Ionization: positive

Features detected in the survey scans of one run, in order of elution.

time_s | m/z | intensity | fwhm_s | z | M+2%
409 | 419.275 | 6.5e3 | 5 | 1 | 64
410 | 463.298 | 5.4e3 | 5 | - | -
410 | 458.343 | 3.8e3 | 5 | - | -
410 | 473.259 | 2.3e3 | 6 | - | -
410 | 166.106 | 2.2e3 | 11 | - | -
410 | 375.249 | 5.7e3 | 5 | 1 | -
411 | 455.254 | 2.2e3 | 5 | 1 | -
411 | 272.936 | 4.3e3 | 3 | - | -
411 | 516.357 | 3.4e3 | 5 | 1 | -
411 | 474.295 | 2.7e3 | 3 | - | -
411 | 574.388 | 2.3e3 | 4 | - | -
411 | 282.907 | 3.0e3 | 3 | - | -
411 | 324.289 | 2.9e3 | 3 | - | -
411 | 124.958 | 2.6e3 | 32 | - | -
411 | 266.935 | 2.2e3 | 18 | - | -
411 | 400.775 | 2.1e3 | 2 | - | -
412 | 360.361 | 6.1e3 | 3 | 1 | -
412 | 346.266 | 2.8e3 | 4 | - | -
412 | 255.945 | 6.9e3 | 4 | - | -
412 | 400.272 | 5.5e3 | 23 | - | -
413 | 341.304 | 8.0e3 | 4 | 1 | -
413 | 450.352 | 6.8e3 | 2 | 1 | -
413 | 482.323 | 1.1e4 | 4 | 1 | -
413 | 369.127 | 2.6e3 | 4 | - | -
413 | 244.110 | 7.6e3 | 7 | 2 | -
413 | 505.187 | 2.4e3 | 7 | - | -
414 | 488.219 | 3.9e3 | 8 | 1 | -
414 | 263.237 | 2.9e3 | 7 | - | -
414 | 338.278 | 2.3e3 | 5 | - | -
414 | 238.943 | 2.4e3 | 59 | - | -
414 | 790.559 | 2.1e3 | 4 | - | -
414 | 245.227 | 2.1e3 | 7 | - | -
414 | 608.319 | 2.6e3 | 4 | - | -
415 | 546.353 | 1.1e4 | 3 | 1 | -
415 | 104.106 | 1.0e4 | 4 | - | -
415 | 337.272 | 1.0e4 | 8 | - | -
415 | 281.662 | 7.9e3 | 3 | - | -
415 | 169.026 | 4.6e3 | 8 | - | -
415 | 440.375 | 3.0e3 | 3 | - | -
415 | 608.325 | 2.8e3 | 4 | 1 | -
